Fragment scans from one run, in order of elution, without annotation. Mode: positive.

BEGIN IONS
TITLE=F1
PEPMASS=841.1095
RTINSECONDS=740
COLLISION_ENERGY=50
841.117 89
942.043 75
970.570 100
4221.000 91
END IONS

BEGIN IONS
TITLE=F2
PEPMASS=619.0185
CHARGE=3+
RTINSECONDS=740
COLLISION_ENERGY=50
180.643 76
228.435 100
464.351 78
END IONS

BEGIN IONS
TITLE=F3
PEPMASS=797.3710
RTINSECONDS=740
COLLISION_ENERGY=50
475.630 100
546.204 89
END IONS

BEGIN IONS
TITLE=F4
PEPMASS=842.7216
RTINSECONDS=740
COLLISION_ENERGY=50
89.775 65
91.930 61
110.071 100
273.616 65
END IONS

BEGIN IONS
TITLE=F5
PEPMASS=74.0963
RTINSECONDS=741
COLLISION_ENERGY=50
46.065 11
74.096 100
END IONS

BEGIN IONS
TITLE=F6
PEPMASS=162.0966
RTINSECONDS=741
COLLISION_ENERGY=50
86.066 3
87.074 10
98.061 7
100.077 7
115.088 100
162.097 13
END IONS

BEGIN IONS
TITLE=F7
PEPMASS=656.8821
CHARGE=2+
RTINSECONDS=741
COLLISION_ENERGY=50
228.429 100
520.780 65
745.519 54
END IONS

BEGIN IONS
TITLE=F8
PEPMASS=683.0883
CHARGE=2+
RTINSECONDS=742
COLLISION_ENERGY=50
163.872 74
203.070 75
207.783 80
228.415 100
267.716 68
358.419 74
380.109 72
465.863 79
707.685 74
END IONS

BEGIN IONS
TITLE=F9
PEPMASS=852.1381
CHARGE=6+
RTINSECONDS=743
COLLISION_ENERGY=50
350.405 90
3504.144 100
END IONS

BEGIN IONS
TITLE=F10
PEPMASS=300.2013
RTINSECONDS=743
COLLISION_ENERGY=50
62.111 100
62.284 94
90.453 81
93.748 84
96.242 89
99.929 83
116.440 98
128.627 75
END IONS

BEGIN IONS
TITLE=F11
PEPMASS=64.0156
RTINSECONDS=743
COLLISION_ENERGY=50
41.906 74
42.094 71
42.807 75
43.728 67
43.979 64
44.429 77
45.109 69
45.875 77
46.419 74
46.481 89
47.014 75
47.071 72
47.304 77
48.910 93
49.233 83
50.409 64
51.148 68
51.630 100
52.931 80
56.367 71
56.737 73
58.143 65
58.981 70
END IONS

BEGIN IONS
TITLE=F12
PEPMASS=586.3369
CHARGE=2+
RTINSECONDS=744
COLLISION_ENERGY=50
129.102 100
185.165 94
816.752 83
END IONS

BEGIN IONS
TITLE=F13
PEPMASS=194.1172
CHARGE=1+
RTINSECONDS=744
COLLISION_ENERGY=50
58.065 32
107.049 22
135.044 100
194.118 47
END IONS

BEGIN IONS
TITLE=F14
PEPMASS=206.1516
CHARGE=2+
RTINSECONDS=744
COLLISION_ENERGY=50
58.065 35
66.718 10
70.065 18
84.081 31
91.501 11
94.516 12
166.141 11
206.152 100
311.975 13
END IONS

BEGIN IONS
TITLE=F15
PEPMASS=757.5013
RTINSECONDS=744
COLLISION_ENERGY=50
81.071 36
84.081 68
86.096 69
110.071 100
120.081 31
129.102 31
197.869 32
198.931 30
231.290 35
283.160 34
END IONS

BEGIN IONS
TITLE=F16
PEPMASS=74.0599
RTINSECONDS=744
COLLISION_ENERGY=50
46.065 100
74.060 6
END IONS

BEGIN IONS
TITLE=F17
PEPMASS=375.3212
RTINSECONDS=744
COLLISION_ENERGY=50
92.311 83
99.365 75
108.104 100
126.967 73
279.742 80
END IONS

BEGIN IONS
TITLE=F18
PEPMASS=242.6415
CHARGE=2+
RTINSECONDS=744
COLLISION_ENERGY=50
56.050 5
58.065 65
67.054 19
70.029 6
70.065 5
74.024 17
84.081 100
85.065 7
88.039 63
98.078 14
99.008 5
116.034 8
128.107 13
134.045 24
153.612 25
176.123 7
185.129 27
195.149 15
197.644 12
222.160 5
233.637 7
234.129 9
240.171 56
242.642 30
306.217 37
334.213 13
351.238 22
369.249 19
END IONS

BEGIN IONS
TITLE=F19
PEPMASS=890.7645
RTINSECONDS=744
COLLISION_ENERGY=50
890.614 90
936.983 86
2654.230 100
3206.340 99
END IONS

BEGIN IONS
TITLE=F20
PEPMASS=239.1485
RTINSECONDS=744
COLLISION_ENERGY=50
70.065 28
89.060 100
112.100 26
END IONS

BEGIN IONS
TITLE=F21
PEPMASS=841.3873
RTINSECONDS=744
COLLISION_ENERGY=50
517.991 81
654.366 100
END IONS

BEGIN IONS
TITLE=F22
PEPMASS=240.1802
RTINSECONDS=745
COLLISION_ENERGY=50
102.199 76
150.637 100
END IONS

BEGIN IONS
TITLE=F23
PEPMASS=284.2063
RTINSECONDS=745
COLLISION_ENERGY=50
62.087 85
68.821 100
84.780 87
164.770 90
191.037 100
237.776 90
END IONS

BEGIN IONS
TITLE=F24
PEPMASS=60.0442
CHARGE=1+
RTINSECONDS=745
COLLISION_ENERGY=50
42.034 2
43.018 35
60.044 100
END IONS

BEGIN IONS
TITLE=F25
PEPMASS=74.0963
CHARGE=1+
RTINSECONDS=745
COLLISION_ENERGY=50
46.065 11
74.096 100
END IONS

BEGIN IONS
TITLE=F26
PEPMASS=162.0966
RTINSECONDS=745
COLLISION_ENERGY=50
41.146 13
49.422 12
58.857 13
98.061 17
115.088 100
END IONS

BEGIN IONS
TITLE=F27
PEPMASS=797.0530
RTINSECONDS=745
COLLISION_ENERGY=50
524.247 73
655.351 70
797.048 100
END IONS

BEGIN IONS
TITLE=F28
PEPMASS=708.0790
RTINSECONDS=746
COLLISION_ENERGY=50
81.801 83
120.581 89
129.876 90
134.639 100
225.547 85
END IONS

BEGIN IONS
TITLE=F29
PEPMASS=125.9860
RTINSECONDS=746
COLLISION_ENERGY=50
80.050 93
84.960 100
112.950 83
END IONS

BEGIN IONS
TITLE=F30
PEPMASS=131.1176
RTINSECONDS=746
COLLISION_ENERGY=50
88.076 20
131.118 100
END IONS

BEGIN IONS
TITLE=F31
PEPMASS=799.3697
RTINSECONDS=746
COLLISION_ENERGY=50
440.797 90
531.332 100
END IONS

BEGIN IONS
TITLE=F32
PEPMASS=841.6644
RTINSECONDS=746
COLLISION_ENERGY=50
865.336 82
3764.270 94
4828.874 100
END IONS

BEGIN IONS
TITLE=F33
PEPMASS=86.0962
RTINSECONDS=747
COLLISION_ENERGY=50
67.006 22
86.096 100
END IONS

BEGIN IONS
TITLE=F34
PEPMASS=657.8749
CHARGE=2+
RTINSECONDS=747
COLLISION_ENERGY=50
268.094 91
277.258 94
303.896 100
588.072 89
880.184 94
END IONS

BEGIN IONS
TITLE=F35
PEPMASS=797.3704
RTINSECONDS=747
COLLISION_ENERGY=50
626.716 100
END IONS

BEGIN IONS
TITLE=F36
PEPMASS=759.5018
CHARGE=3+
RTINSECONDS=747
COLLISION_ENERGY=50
187.598 72
197.515 73
217.745 70
270.777 73
307.139 75
332.761 79
341.101 70
354.159 75
446.101 70
488.098 80
490.628 70
622.219 78
647.786 80
655.590 73
772.265 100
858.480 80
1051.742 77
1096.857 71
1148.471 75
1175.888 75
1197.666 81
1245.659 84
1257.926 78
1313.775 72
1341.585 79
1606.021 76
1672.034 71
1838.742 77
END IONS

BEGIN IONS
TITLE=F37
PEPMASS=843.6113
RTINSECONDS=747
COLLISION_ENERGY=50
403.770 81
442.332 77
584.041 78
604.310 78
606.417 76
621.650 80
702.609 85
789.827 96
831.352 85
832.520 100
841.721 92
END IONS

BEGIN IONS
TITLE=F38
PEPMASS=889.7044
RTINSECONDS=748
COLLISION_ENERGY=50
110.072 100
144.011 33
345.257 32
808.655 38
END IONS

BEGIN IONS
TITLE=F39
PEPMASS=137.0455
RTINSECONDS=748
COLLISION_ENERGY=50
110.035 9
137.046 100
END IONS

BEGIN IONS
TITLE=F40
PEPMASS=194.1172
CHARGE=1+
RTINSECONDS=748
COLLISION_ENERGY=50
58.065 23
107.050 15
135.044 100
194.117 58
END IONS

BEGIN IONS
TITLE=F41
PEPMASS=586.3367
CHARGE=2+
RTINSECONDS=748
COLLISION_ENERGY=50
134.801 99
172.028 99
547.769 91
553.303 100
END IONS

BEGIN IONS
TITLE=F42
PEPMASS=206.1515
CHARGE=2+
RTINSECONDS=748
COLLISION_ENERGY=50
58.065 44
70.065 22
84.081 59
96.791 16
125.474 18
194.288 18
206.152 100
222.156 18
227.783 16
238.437 19
243.538 18
260.160 20
END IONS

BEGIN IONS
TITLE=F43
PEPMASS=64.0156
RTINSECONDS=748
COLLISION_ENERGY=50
54.831 100
END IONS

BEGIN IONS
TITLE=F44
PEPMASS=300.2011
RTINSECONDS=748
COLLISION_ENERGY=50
120.909 80
133.086 85
157.909 81
196.999 98
213.069 100
295.715 76
END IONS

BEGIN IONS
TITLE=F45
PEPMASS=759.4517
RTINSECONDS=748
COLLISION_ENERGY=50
86.096 89
95.018 81
103.894 82
110.072 98
120.081 100
204.015 85
END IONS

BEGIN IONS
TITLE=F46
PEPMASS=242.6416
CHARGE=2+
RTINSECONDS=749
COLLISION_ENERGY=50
58.065 56
67.054 16
70.065 6
74.023 14
84.081 100
85.065 6
88.039 68
98.079 12
99.008 5
116.035 6
126.091 6
128.107 11
134.045 25
153.613 31
176.124 6
185.128 27
195.150 12
197.645 12
222.160 4
233.639 9
234.130 7
240.170 49
242.642 33
306.217 33
334.212 14
351.238 21
369.250 22
370.251 4
END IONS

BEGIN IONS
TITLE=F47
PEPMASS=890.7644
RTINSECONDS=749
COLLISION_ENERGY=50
767.435 100
END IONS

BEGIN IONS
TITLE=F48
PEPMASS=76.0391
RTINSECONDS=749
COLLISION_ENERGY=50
40.795 88
43.319 78
45.436 95
64.121 80
67.654 100
72.747 81
76.039 100
END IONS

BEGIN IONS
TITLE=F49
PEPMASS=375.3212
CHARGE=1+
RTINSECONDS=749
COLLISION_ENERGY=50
80.010 98
121.010 89
138.089 100
202.761 83
272.048 94
353.674 94
END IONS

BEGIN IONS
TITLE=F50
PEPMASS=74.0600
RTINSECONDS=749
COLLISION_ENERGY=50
46.065 100
74.060 6
END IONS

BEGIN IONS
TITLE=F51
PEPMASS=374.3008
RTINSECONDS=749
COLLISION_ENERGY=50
56.747 92
74.793 77
146.042 100
163.338 87
END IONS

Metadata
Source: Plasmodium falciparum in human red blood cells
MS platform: Thermo Orbitrap Exploris 240
Time: 12 h
Health: infected
Material: red blood cells
Dose: 41 µM
Strain: PfD7-GFP
Sample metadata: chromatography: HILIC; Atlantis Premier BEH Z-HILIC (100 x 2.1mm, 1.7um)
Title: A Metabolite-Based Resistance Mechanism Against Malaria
